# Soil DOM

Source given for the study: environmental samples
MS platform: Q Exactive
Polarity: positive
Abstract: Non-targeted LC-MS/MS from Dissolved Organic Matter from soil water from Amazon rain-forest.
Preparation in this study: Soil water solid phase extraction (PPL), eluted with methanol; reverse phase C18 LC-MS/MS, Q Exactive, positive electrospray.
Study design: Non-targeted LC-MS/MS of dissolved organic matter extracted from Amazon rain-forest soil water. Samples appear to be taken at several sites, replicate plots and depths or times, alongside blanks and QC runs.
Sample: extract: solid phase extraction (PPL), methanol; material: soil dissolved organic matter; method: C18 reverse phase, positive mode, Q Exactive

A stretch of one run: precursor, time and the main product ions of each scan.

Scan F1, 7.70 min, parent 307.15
peakList = {307.1508: 100, 247.1319: 78, 289.1780: 67, 229.1214: 67, 275.1265: 65, 289.1418: 62, 187.1105: 56, 201.1266: 41, 233.1162: 38, 275.0901: 36, 215.1064: 36, 257.1161: 35, 173.0953: 35, 159.1166: 31, 229.1574: 31, 95.0852: 31, 205.1217: 31, 271.1675: 31, 247.0965: 30, 173.1320: 30, 261.1475: 28, 243.1373: 26, 119.0849: 26, 247.1697: 25, 135.0798: 25, 149.0957: 25, 201.0906: 25, 159.0799: 25, 177.0904: 25, 175.1114: 24, 233.0798: 23, 219.1372: 23, 81.0698: 23, 145.1006: 23, 183.1163: 23, 121.1003: 23}

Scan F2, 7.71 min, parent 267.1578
peakList = {235.1319: 100, 267.1579: 97, 207.1371: 93, 217.1215: 49, 189.1266: 39, 193.1215: 38, 249.1475: 36, 147.1161: 22, 221.1526: 21, 175.1111: 19, 97.0645: 18, 165.0902: 16, 133.1007: 16, 151.1112: 15, 123.0800: 14, 93.0696: 14, 95.0853: 14, 171.1161: 14, 161.1316: 14, 151.0747: 14, 119.0852: 14, 107.0852: 13, 175.1472: 13, 161.0956: 13, 139.0747: 13, 105.0694: 12, 203.1421: 11, 207.1037: 11, 147.0799: 11, 179.1057: 10, 231.1376: 10, 165.1268: 9, 145.1004: 9, 189.0911: 9, 81.0698: 8, 83.0489: 8}

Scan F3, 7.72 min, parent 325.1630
peakList = {233.1164: 100, 137.0591: 76, 293.1367: 74, 205.1217: 69, 247.1316: 67, 275.1265: 59, 187.1109: 54, 247.1682: 52, 215.1062: 51, 307.1525: 47, 173.0954: 44, 229.1222: 44, 159.1161: 44, 109.0645: 41, 177.0899: 38, 167.0700: 37, 201.1268: 34, 145.1006: 33, 251.1268: 33, 257.1163: 33, 219.1365: 32, 151.0750: 31, 261.1481: 31, 121.1005: 30, 81.0698: 29, 289.1780: 29, 135.0801: 28, 123.0800: 28, 139.0744: 27, 107.0852: 27, 95.0851: 27, 161.0954: 27, 191.1059: 26, 119.0853: 26, 127.0747: 25, 307.1899: 25}

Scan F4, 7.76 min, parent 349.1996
peakList = {349.1969: 100, 331.1885: 51, 331.1518: 33, 243.1375: 31, 271.1675: 31, 317.1360: 29, 289.1418: 29, 313.1785: 25, 271.1318: 24, 317.1726: 23, 285.1836: 23, 299.1257: 23, 187.1112: 22, 107.0854: 22, 201.1262: 21, 257.1528: 21, 123.0797: 21, 161.0960: 21, 303.1617: 21, 303.1888: 20, 257.1168: 20, 299.1620: 19, 133.1006: 19, 229.1211: 19, 173.0956: 18, 81.0697: 18, 215.1064: 18, 151.0748: 18, 275.1262: 18, 289.1778: 17, 145.1006: 17, 121.1007: 17, 159.1163: 17, 157.1007: 17, 135.0799: 17, 253.1578: 16}

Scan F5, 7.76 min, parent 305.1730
peakList = {287.1626: 100, 245.1532: 95, 245.1170: 86, 287.1264: 75, 227.1063: 58, 259.1679: 52, 273.1106: 51, 199.1102: 46, 185.0960: 42, 273.1468: 41, 231.1372: 41, 227.1429: 41, 157.1005: 39, 245.0793: 39, 259.1315: 38, 185.1318: 38, 199.1474: 38, 231.1012: 37, 145.1001: 35, 203.1055: 34, 241.1576: 32, 171.1165: 32, 213.1267: 32, 189.0901: 31, 255.1004: 31, 147.0800: 31, 119.0852: 30, 95.0852: 29, 187.1113: 29, 269.1531: 28, 217.1216: 27, 189.1267: 26, 107.0850: 26, 290.1403: 26, 123.0801: 26, 173.0956: 26}

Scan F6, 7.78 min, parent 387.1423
peakList = {313.0691: 100, 369.1314: 78, 387.1402: 23, 369.1982: 6, 121.1006: 4}

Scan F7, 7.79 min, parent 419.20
peakList = {419.2054: 100, 401.1876: 30, 119.0850: 23, 95.0853: 22, 401.2336: 21, 135.0800: 21, 189.0903: 19, 107.0853: 19, 133.1008: 19, 151.0754: 18, 109.0642: 17, 383.2214: 17, 121.1008: 17, 175.1115: 16, 341.1732: 16, 373.1981: 16, 369.1681: 16, 177.0904: 15, 123.0799: 15, 149.0960: 15, 323.1616: 14, 341.2117: 14, 201.1269: 14, 355.1889: 14, 105.0696: 14, 173.1320: 14, 313.1790: 13, 229.1212: 13, 153.0905: 13, 191.1045: 13, 387.1757: 11, 161.0949: 9, 165.0905: 9, 189.1266: 9, 163.1112: 9, 111.0799: 9}

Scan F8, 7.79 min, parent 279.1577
peakList = {279.1577: 100, 261.1472: 84, 233.1526: 81, 211.0954: 68, 205.0854: 46, 219.1373: 40, 201.1266: 39, 247.1318: 33, 247.0952: 32, 155.0332: 29, 159.1162: 28, 219.1015: 25, 201.0904: 22, 173.1320: 22, 205.1221: 22, 177.0905: 21, 173.0954: 20, 191.1059: 19, 215.1429: 19, 133.1008: 18, 131.0849: 17, 191.1420: 17, 243.1370: 17, 187.1113: 17, 229.1217: 17, 119.0850: 16, 145.1006: 16, 261.1111: 15, 121.1003: 14, 187.0749: 14, 163.0747: 14, 149.0960: 14, 95.0852: 13, 159.0798: 13, 187.1471: 12, 161.0956: 12}

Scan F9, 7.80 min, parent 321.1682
peakList = {321.1663: 100, 303.1570: 37, 289.1418: 33, 243.1368: 32, 275.1628: 23, 271.1313: 23, 261.1473: 22, 229.1214: 22, 201.1268: 19, 187.1109: 17, 215.1419: 16, 303.1931: 15, 159.1159: 14, 145.1004: 14, 261.1122: 14, 289.1050: 14, 243.1008: 14, 173.0946: 13, 119.0852: 13, 215.1070: 13, 201.0901: 12, 261.0729: 12, 257.1521: 12, 285.1472: 12, 225.1267: 12, 107.0850: 11, 303.1203: 11, 157.1007: 11, 173.1317: 11, 123.0799: 11, 219.1013: 11, 197.1316: 11, 161.0957: 11, 133.1008: 10, 171.1166: 10, 163.0746: 10}

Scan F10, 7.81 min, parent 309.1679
peakList = {309.1674: 100, 291.1575: 82, 231.1371: 80, 277.1420: 78, 231.1012: 69, 291.1203: 60, 259.1313: 58, 217.1215: 55, 249.1478: 51, 217.0861: 50, 259.0963: 44, 189.1264: 44, 203.1055: 42, 171.1161: 40, 175.1116: 39, 235.1322: 35, 189.0904: 35, 277.1064: 35, 291.1937: 33, 157.1005: 33, 263.1612: 33, 133.1006: 32, 161.0956: 32, 263.1282: 31, 119.0850: 30, 199.0750: 30, 249.1111: 29, 213.1266: 29, 149.0954: 29, 245.1520: 29, 145.1009: 28, 107.0851: 28, 185.1317: 28, 177.0898: 26, 273.1474: 25, 147.0799: 24}

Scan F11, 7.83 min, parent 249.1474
peakList = {249.1474: 100, 231.1371: 41, 189.1264: 36, 189.0902: 35, 203.1423: 34, 189.0540: 31, 217.0847: 18, 161.0956: 18, 175.1109: 17, 175.0746: 17, 119.0851: 17, 161.1316: 16, 231.1017: 15, 147.1163: 14, 133.1006: 13, 203.1059: 13, 173.0956: 13, 175.1475: 12, 185.1319: 12, 105.0695: 12, 147.0800: 11, 171.1162: 11, 217.0495: 11, 157.1003: 10, 143.0849: 10, 145.1004: 10, 95.0851: 9, 107.0850: 9, 213.1261: 9, 109.0644: 8, 121.1005: 8, 131.0851: 8, 217.1215: 8, 191.1061: 8, 221.1526: 8, 171.0797: 8}

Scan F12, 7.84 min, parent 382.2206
peakList = {347.1839: 100, 365.1942: 59, 287.1624: 56, 333.1682: 52, 319.1886: 40, 329.1728: 37, 315.1573: 37, 301.1778: 34, 333.1311: 29, 347.1469: 28, 273.1474: 27, 153.0902: 26, 269.1520: 26, 365.1567: 26, 305.1367: 25, 305.1739: 24, 287.1264: 23, 315.1204: 22, 259.1682: 20, 382.2207: 19, 297.1463: 18, 121.1010: 17, 199.1107: 17, 283.1677: 17, 231.1368: 17, 159.1165: 17, 255.1368: 17, 203.1062: 16, 347.2211: 16, 245.1160: 16, 319.1521: 16, 133.1007: 16, 165.0907: 16, 301.1420: 16, 241.1585: 15, 135.0798: 15}

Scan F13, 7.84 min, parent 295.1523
peakList = {217.1214: 100, 263.1267: 95, 235.1319: 92, 203.1057: 88, 175.1113: 78, 189.1265: 61, 277.1421: 53, 161.0953: 50, 245.1168: 50, 147.1164: 45, 295.1499: 43, 119.0850: 42, 133.1009: 40, 221.1164: 37, 157.1008: 37, 249.1467: 36, 199.1113: 35, 189.0906: 34, 171.1162: 33, 193.1211: 32, 217.1560: 32, 277.1782: 32, 231.1359: 31, 207.1368: 31, 149.0954: 31, 93.0696: 30, 109.0643: 30, 95.0852: 29, 185.0954: 27, 175.0749: 26, 107.0852: 26, 105.0696: 25, 159.1161: 25, 193.0853: 25, 121.1007: 25, 245.1522: 25}

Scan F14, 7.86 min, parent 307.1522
peakList = {307.1509: 100, 289.1783: 53, 187.1109: 47, 229.1217: 44, 95.0852: 44, 247.1322: 41, 289.1420: 40, 275.0900: 37, 275.1262: 37, 173.0954: 33, 201.1267: 29, 215.1065: 29, 119.0854: 27, 159.1168: 27, 247.0959: 27, 135.0799: 26, 173.1318: 26, 215.0697: 26, 177.0903: 26, 163.0750: 24, 229.1587: 24, 261.1476: 24, 233.1163: 23, 107.0849: 22, 145.1008: 22, 121.1007: 21, 229.0861: 21, 205.1213: 20, 187.0747: 20, 149.0954: 20, 159.0796: 19, 219.1377: 19, 215.1424: 19, 109.0643: 19, 131.0851: 19, 189.1268: 19}

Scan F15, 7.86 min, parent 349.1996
peakList = {349.1981: 100, 331.1888: 47, 313.1782: 26, 271.1679: 24, 285.1832: 23, 317.1734: 22, 303.1944: 22, 243.1370: 20, 289.1423: 19, 187.1113: 19, 229.1215: 18, 173.0959: 18, 317.1366: 17, 257.1537: 17, 135.0800: 17, 161.0954: 17, 145.1003: 17, 271.1317: 17, 289.1786: 16, 331.1522: 16, 257.1161: 16, 119.0851: 15, 95.0852: 15, 165.0905: 15, 109.0645: 15, 215.1060: 15, 157.1006: 15, 175.1112: 15, 303.1584: 15, 107.0852: 14, 151.0748: 14, 299.1262: 14, 275.1263: 14, 133.1007: 14, 149.0957: 14, 299.1627: 14}

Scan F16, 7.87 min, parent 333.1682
peakList = {333.1666: 100, 315.1571: 35, 315.1943: 29, 273.1475: 28, 255.1371: 25, 287.1630: 25, 301.1057: 20, 301.1409: 19, 213.1268: 18, 269.1522: 17, 227.1417: 16, 269.1869: 15, 259.1313: 14, 171.1161: 14, 297.1831: 13, 157.1008: 13, 187.1111: 13, 315.1209: 13, 273.1119: 13, 241.1577: 13, 213.0904: 13, 119.0850: 12, 133.1005: 12, 283.1317: 12, 159.1165: 12, 199.1111: 12, 297.1465: 11, 255.1000: 11, 105.0695: 11, 241.1213: 11, 149.0953: 11, 93.0696: 11, 287.1976: 11, 227.1059: 11, 215.1058: 10, 121.1009: 10}

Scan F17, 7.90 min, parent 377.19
peakList = {377.1926: 100, 359.1841: 39, 345.1682: 33, 299.1631: 28, 317.1741: 26, 327.1573: 24, 271.1670: 21, 345.1311: 17, 359.2211: 17, 285.1472: 17, 135.0800: 16, 239.1427: 15, 119.0852: 15, 313.1779: 15, 121.1010: 15, 229.1218: 14, 175.1110: 14, 201.1266: 14, 157.1007: 14, 341.1727: 14, 145.1007: 14, 257.1509: 14, 359.1452: 14, 109.0643: 14, 267.1377: 13, 173.0956: 13, 123.0798: 13, 177.0900: 13, 95.0853: 13, 105.0695: 13, 189.0903: 13, 93.0696: 13, 203.1061: 13, 227.1430: 13, 133.1004: 13, 299.1262: 13}

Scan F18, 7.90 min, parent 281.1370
peakList = {205.1214: 100, 203.1421: 58, 249.1110: 48, 161.0954: 45, 231.1009: 41, 203.1059: 40, 263.1630: 40, 145.1006: 38, 151.0748: 34, 99.0437: 31, 189.0901: 31, 267.1214: 29, 231.1369: 25, 221.1168: 23, 185.1318: 22, 249.1473: 21, 221.1525: 21, 175.1109: 19, 189.1261: 17, 109.0645: 17, 137.0591: 17, 281.1370: 16, 119.0849: 16, 95.0486: 15, 153.0538: 15, 105.0695: 14, 157.1006: 14, 133.1006: 14, 107.0850: 14, 143.0849: 14, 147.1161: 13, 147.0797: 13, 235.1686: 12, 125.0594: 12, 185.0956: 12, 175.1476: 12}

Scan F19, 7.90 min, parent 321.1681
peakList = {321.1664: 100, 303.1573: 38, 289.1419: 31, 243.1370: 30, 261.1476: 29, 201.1265: 24, 275.1629: 23, 215.1420: 21, 303.1936: 21, 187.1112: 21, 229.1220: 19, 257.1524: 18, 271.1316: 18, 261.1099: 17, 145.1003: 17, 159.1158: 16, 243.1013: 15, 173.1314: 14, 173.0952: 14, 289.1059: 14, 95.0852: 13, 175.1114: 13, 107.0850: 13, 201.0901: 13, 229.0850: 13, 109.0643: 12, 191.1060: 12, 215.1061: 12, 133.1007: 12, 157.1011: 12, 119.0850: 12, 285.1839: 11, 183.1164: 11, 229.1578: 11, 123.0801: 11, 121.1007: 11}

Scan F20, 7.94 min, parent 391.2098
peakList = {391.2091: 100, 149.0226: 63, 373.1990: 36, 109.0642: 25, 359.1840: 25, 313.1781: 23, 341.1720: 23, 313.1415: 22, 95.0853: 19, 295.1673: 19, 253.1579: 18, 123.0799: 18, 345.2052: 18, 159.1161: 17, 175.1108: 16, 121.1005: 16, 331.1887: 16, 119.0850: 16, 149.0954: 15, 229.1216: 15, 327.1950: 15, 271.1313: 15, 355.1886: 15, 107.0850: 14, 173.0954: 14, 281.1514: 14, 345.1693: 13, 211.1114: 13, 105.0693: 13, 215.1062: 13, 121.0643: 13, 135.0795: 13, 373.1612: 13, 147.0798: 12, 173.1324: 12, 359.1469: 12}

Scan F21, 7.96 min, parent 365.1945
peakList = {365.1894: 100, 127.0751: 65, 287.1631: 63, 347.1848: 59, 133.1006: 48, 315.1568: 44, 333.1686: 43, 329.1772: 43, 119.0854: 43, 179.1062: 41, 269.1530: 38, 135.0802: 37, 227.1423: 35, 121.1008: 34, 273.1472: 34, 123.0798: 34, 301.1775: 33, 107.0849: 31, 157.1007: 31, 161.0956: 31, 173.0953: 31, 255.1365: 30, 95.0851: 30, 245.1526: 29, 319.1895: 29, 99.0801: 27, 105.0695: 25, 231.1368: 25, 163.1116: 25, 305.1739: 25, 273.1102: 25, 109.0642: 24, 81.0697: 24, 259.1317: 24, 145.1008: 24, 187.1107: 24}

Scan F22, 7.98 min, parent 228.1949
peakList = {95.0851: 100, 175.1474: 76, 109.1008: 65, 81.0697: 42, 83.0853: 36, 193.1578: 33, 97.1008: 28, 133.1005: 23, 119.0850: 20, 228.1952: 12, 151.1475: 12, 93.0695: 12, 111.0800: 12, 147.1161: 12, 211.1684: 10, 97.0645: 9, 137.0955: 9, 107.0851: 8, 123.1163: 8, 149.1318: 7, 135.1162: 7, 105.0693: 7, 91.0538: 6, 121.1007: 6, 85.0645: 5, 79.0542: 5, 123.0798: 4}

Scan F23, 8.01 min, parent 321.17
peakList = {321.1664: 100, 303.1567: 49, 243.1371: 46, 261.1472: 39, 289.1417: 38, 303.1932: 27, 271.1310: 26, 187.1106: 24, 261.1112: 24, 107.0851: 24, 275.1619: 22, 201.1266: 22, 215.1421: 22, 173.0951: 21, 229.1214: 20, 285.1470: 20, 119.0849: 20, 201.0897: 19, 173.1326: 19, 135.0797: 19, 285.1835: 19, 247.1326: 18, 197.1315: 18, 161.0955: 18, 157.1007: 18, 133.1006: 17, 159.1162: 17, 215.1060: 16, 145.1004: 16, 95.0850: 16, 243.1000: 16, 265.1317: 15, 93.0695: 14, 191.1061: 14, 257.1525: 14, 109.0643: 14}

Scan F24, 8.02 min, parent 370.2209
peakList = {335.1837: 100, 303.1577: 54, 317.1731: 53, 353.1948: 51, 321.1681: 51, 275.1624: 50, 257.1526: 44, 285.1462: 36, 243.1367: 36, 289.1783: 34, 321.1315: 31, 307.1887: 30, 303.1213: 30, 293.1372: 30, 353.1570: 29, 293.1733: 29, 133.1006: 29, 261.1472: 28, 275.1266: 26, 165.0902: 25, 289.1424: 24, 95.0851: 24, 247.1320: 22, 335.1462: 22, 187.1113: 21, 109.0647: 20, 229.1579: 20, 261.1105: 20, 173.0955: 20, 159.1162: 19, 123.0800: 19, 147.1162: 18, 107.0853: 18, 335.2205: 18, 233.1533: 18, 271.1676: 17}

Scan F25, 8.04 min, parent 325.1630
peakList = {233.1163: 100, 137.0592: 92, 205.1215: 51, 251.1264: 45, 167.0696: 41, 275.1263: 27, 293.1367: 25, 257.1161: 24, 177.0905: 24, 229.1215: 23, 215.1060: 23, 109.0644: 23, 187.1112: 19, 247.1315: 18, 127.0749: 17, 139.0748: 17, 81.0697: 16, 115.0750: 14, 125.0592: 13, 97.0644: 12, 173.0957: 12, 311.1476: 11, 149.0954: 11, 159.1163: 11, 307.1520: 11, 191.1060: 10, 149.0590: 10, 121.1008: 9, 95.0851: 9, 99.0438: 9, 107.0853: 8, 265.1417: 8, 85.0647: 8, 145.1009: 7, 247.1694: 7, 163.0743: 7}

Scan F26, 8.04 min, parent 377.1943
peakList = {377.1922: 100, 359.1836: 38, 299.1626: 31, 345.1682: 25, 135.0804: 22, 285.1475: 20, 327.1572: 19, 271.1675: 18, 317.1733: 17, 359.2210: 17, 281.1520: 17, 157.1007: 17, 121.1009: 16, 161.0953: 16, 107.0850: 16, 331.1882: 15, 341.1741: 15, 123.0802: 14, 145.1004: 14, 201.1275: 14, 99.0436: 14, 285.1836: 13, 243.1373: 13, 159.1168: 13, 179.1064: 13, 173.0956: 13, 225.1270: 13, 253.1584: 13, 187.1109: 13, 171.1164: 12, 257.1522: 12, 95.0852: 12, 151.0750: 12, 183.1161: 12, 149.0956: 12, 133.1007: 12}

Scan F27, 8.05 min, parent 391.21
peakList = {391.2090: 100, 149.0228: 93, 373.1999: 52, 359.1844: 31, 135.0800: 27, 313.1789: 27, 327.1569: 25, 243.1369: 24, 123.0798: 24, 119.0852: 23, 93.0695: 22, 355.1893: 22, 359.1469: 22, 121.1008: 22, 107.0852: 21, 299.1624: 21, 295.1673: 21, 341.1735: 21, 173.0955: 21, 149.0589: 20, 161.0957: 20, 159.1165: 20, 109.0645: 20, 191.0694: 20, 95.0852: 20, 133.1008: 19, 145.1007: 19, 137.0954: 19, 199.1102: 19, 149.0957: 19, 97.0646: 18, 299.1258: 18, 281.1154: 18, 163.1110: 18, 239.1422: 18, 341.1369: 18}

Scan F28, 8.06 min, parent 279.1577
peakList = {279.1575: 100, 261.1470: 69, 219.1370: 65, 201.1264: 51, 247.1321: 51, 201.0899: 45, 173.1317: 44, 233.1531: 40, 205.1220: 39, 159.1163: 38, 187.1112: 36, 219.1015: 36, 173.0955: 30, 187.1469: 28, 247.0952: 26, 191.1064: 26, 191.1425: 26, 145.1005: 24, 177.1270: 23, 205.0857: 23, 177.0907: 21, 119.0851: 21, 229.1212: 20, 159.0800: 20, 135.0801: 20, 163.0749: 19, 161.0958: 19, 175.1113: 18, 215.1422: 17, 121.1007: 17, 107.0852: 16, 149.0232: 16, 163.1112: 16, 137.0596: 16, 105.0696: 16, 121.0643: 16}

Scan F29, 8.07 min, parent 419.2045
peakList = {419.2055: 100, 401.1917: 26, 401.2321: 23, 109.0643: 21, 151.0750: 20, 93.0695: 19, 387.2121: 19, 107.0853: 19, 135.0798: 18, 95.0853: 18, 383.2193: 17, 189.1268: 17, 161.0954: 17, 121.1006: 17, 177.0901: 17, 341.1726: 17, 133.1008: 16, 83.0489: 15, 187.1110: 15, 149.0954: 15, 215.1054: 14, 359.1855: 14, 217.1213: 10, 179.1059: 10, 175.1108: 10, 97.0645: 10, 179.0703: 10, 105.0693: 9, 323.1625: 9, 119.0852: 9, 123.0797: 9, 157.1008: 9, 159.0800: 9, 147.1165: 9, 131.0849: 8, 185.0960: 8}

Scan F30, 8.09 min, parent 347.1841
peakList = {347.1829: 100, 329.1731: 38, 301.1782: 22, 269.1524: 21, 287.1630: 19, 241.1571: 17, 315.1579: 16, 287.1267: 16, 283.1677: 15, 315.1208: 14, 121.0642: 13, 297.1472: 13, 329.2102: 12, 157.1007: 12, 227.1058: 12, 311.1621: 11, 133.1008: 11, 227.1417: 11, 329.1357: 10, 255.1363: 10, 159.1161: 10, 123.0799: 10, 201.1267: 10, 215.1058: 10, 213.1267: 10, 269.1162: 10, 109.0644: 9, 301.1417: 9, 147.0797: 9, 251.1423: 9, 95.0851: 9, 189.0902: 9, 121.1007: 9, 199.1107: 9, 259.1300: 9, 161.0954: 9}

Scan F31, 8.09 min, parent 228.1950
peakList = {95.0851: 100, 175.1474: 78, 109.1008: 67, 81.0697: 42, 83.0853: 36, 193.1579: 32, 97.1008: 28, 133.1006: 24, 119.0851: 19, 147.1161: 15, 228.1950: 14, 151.1475: 13, 93.0695: 13, 111.0800: 11, 137.0955: 9, 211.1684: 9, 123.1162: 9, 97.0644: 9, 149.1319: 8, 107.0851: 8, 105.0695: 7, 135.1162: 7, 121.1007: 6, 85.0646: 6, 91.0538: 6, 79.0541: 6, 123.0799: 5, 111.1163: 5, 151.1112: 4}

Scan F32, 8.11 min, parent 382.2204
peakList = {347.1838: 100, 365.1944: 68, 333.1676: 49, 315.1566: 38, 329.1732: 37, 301.1780: 33, 287.1626: 33, 319.1885: 30, 269.1534: 26, 305.1725: 25, 273.1476: 21, 333.1313: 18, 365.1566: 18, 217.1214: 18, 227.1417: 16, 347.2211: 16, 245.1526: 15, 305.1367: 14, 187.1110: 14, 149.0955: 14, 297.1460: 14, 241.1574: 13, 259.1677: 13, 287.1264: 13, 273.1841: 13, 347.1469: 12, 205.1215: 12, 319.1524: 12, 301.1416: 12, 245.1163: 11, 273.1118: 11, 107.0850: 11, 175.1105: 11, 231.1370: 11, 315.1190: 10, 259.1313: 10}

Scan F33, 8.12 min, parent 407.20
peakList = {407.2054: 100, 389.1900: 37, 329.1732: 36, 375.1787: 33, 107.0850: 32, 123.0795: 26, 135.0801: 25, 133.1006: 25, 390.1975: 24, 177.0902: 24, 121.1006: 23, 297.1462: 23, 109.0646: 23, 159.1157: 23, 163.1107: 22, 357.1668: 22, 145.1008: 21, 191.1056: 21, 119.0851: 21, 315.1582: 20, 109.1007: 20, 171.1162: 20, 97.0647: 20, 115.0748: 20, 149.0952: 19, 93.0695: 19, 175.1112: 19, 173.0960: 18, 187.1109: 18, 311.1615: 18, 157.1007: 18, 329.2098: 18, 95.0847: 18, 389.2347: 17, 301.1771: 12, 371.1820: 12}

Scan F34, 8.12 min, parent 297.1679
peakList = {219.1372: 100, 265.1422: 78, 247.1319: 33, 187.1108: 27, 205.1218: 26, 147.1162: 25, 173.1319: 24, 279.1589: 17, 159.1165: 16, 233.1164: 15, 201.1265: 14, 105.0695: 14, 191.1419: 12, 232.9272: 12, 177.1269: 11, 149.0956: 11, 237.1465: 11, 191.1055: 10, 145.1008: 10, 177.0905: 9, 261.1472: 9, 193.1211: 9, 149.1316: 9, 175.1114: 8, 133.1003: 8, 121.1007: 8, 107.0852: 8, 250.9381: 8, 109.0645: 8, 205.0858: 7, 163.0747: 7, 131.0853: 7, 223.1323: 7, 119.0852: 7, 173.0953: 7, 229.1210: 7}

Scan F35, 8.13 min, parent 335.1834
peakList = {335.1818: 100, 317.1732: 29, 303.1568: 28, 257.1522: 23, 275.1624: 23, 289.1779: 18, 285.1471: 14, 243.1373: 13, 303.1204: 13, 107.0852: 13, 299.1629: 13, 317.2092: 12, 187.1107: 12, 119.0853: 12, 145.1006: 12, 257.1163: 11, 201.1264: 11, 271.1674: 11, 215.1423: 11, 275.1262: 11, 95.0853: 11, 121.1007: 10, 229.1583: 10, 173.0954: 10, 229.1212: 10, 149.0955: 10, 243.1007: 10, 201.0900: 9, 299.1992: 9, 197.1320: 9, 215.1061: 9, 261.1470: 9, 175.0751: 9, 163.1112: 9, 239.1422: 9, 105.0694: 8}

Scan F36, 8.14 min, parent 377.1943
peakList = {377.1888: 100, 345.1685: 97, 359.1834: 56, 299.1629: 50, 327.1573: 39, 257.1521: 33, 359.2207: 32, 267.1359: 31, 95.0851: 30, 109.0644: 29, 331.1886: 28, 107.0850: 28, 271.1674: 26, 239.1430: 26, 175.0746: 25, 161.0955: 25, 123.0799: 25, 341.1729: 24, 285.1480: 23, 165.0903: 23, 159.1161: 23, 317.1369: 23, 173.0960: 23, 285.1832: 22, 317.1729: 22, 163.0750: 22, 211.1113: 21, 145.1007: 21, 257.1161: 21, 119.0851: 21, 175.1111: 21, 109.1009: 21, 171.1165: 21, 121.0647: 21, 201.1267: 20, 303.1581: 19}

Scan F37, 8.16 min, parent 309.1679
peakList = {231.1371: 100, 277.1418: 83, 309.1674: 72, 291.1576: 58, 217.1210: 53, 249.1482: 53, 259.1316: 48, 119.0851: 43, 189.1268: 42, 171.1165: 42, 203.1423: 41, 175.1110: 36, 291.1941: 35, 133.1008: 35, 263.1624: 33, 217.0860: 33, 145.1005: 31, 189.0910: 30, 213.1268: 29, 123.0798: 28, 147.1162: 26, 203.1056: 26, 121.1009: 26, 135.0797: 23, 235.1321: 23, 109.1008: 23, 107.0851: 22, 277.1059: 22, 185.1315: 22, 245.1523: 22, 93.0696: 22, 95.0851: 22, 175.0746: 21, 273.1474: 20, 97.0645: 20, 199.1109: 20}

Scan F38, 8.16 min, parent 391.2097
peakList = {391.2085: 100, 149.0229: 74, 373.1997: 37, 359.1837: 29, 313.1781: 23, 123.0798: 21, 355.1892: 19, 327.1942: 18, 173.0954: 18, 135.0798: 17, 161.0957: 17, 109.0642: 16, 299.1623: 15, 95.0852: 15, 345.2060: 14, 295.1669: 14, 187.1111: 14, 121.1006: 14, 109.1007: 14, 171.1163: 14, 165.0907: 14, 203.1059: 13, 341.1740: 13, 225.1263: 13, 99.0436: 13, 133.1006: 13, 373.1601: 13, 341.1371: 13, 285.1467: 13, 331.1897: 12, 183.1164: 12, 137.0957: 12, 229.1213: 12, 359.1472: 11, 159.1161: 11, 313.1398: 11}

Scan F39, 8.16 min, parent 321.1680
peakList = {321.1662: 100, 303.1567: 47, 289.1417: 40, 303.1935: 37, 243.1366: 34, 229.1219: 28, 261.1470: 28, 201.1265: 25, 271.1302: 21, 275.1630: 21, 107.0849: 20, 247.1324: 20, 145.1005: 20, 159.1160: 19, 215.1411: 19, 243.1014: 19, 187.1108: 19, 119.0851: 18, 243.0637: 18, 289.1047: 17, 157.1007: 17, 173.1318: 16, 285.1831: 16, 161.0955: 16, 173.0956: 16, 285.1472: 16, 133.1005: 16, 201.0899: 16, 135.0799: 16, 109.1007: 16, 121.1007: 16, 95.0850: 14, 303.1212: 14, 229.0848: 14, 261.1113: 14, 257.1522: 14}

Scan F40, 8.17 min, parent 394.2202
peakList = {145.0643: 100, 133.0642: 97, 147.0798: 47, 163.0747: 25, 135.0798: 18, 195.1008: 17, 359.1836: 15, 121.0643: 13, 377.1949: 13, 123.0797: 9, 119.0852: 7, 299.1622: 7, 107.0486: 7, 327.1570: 6, 105.0695: 6, 177.0909: 6, 345.1688: 5, 331.1875: 5, 317.1730: 5, 313.1781: 4, 359.2212: 4, 281.1512: 4}
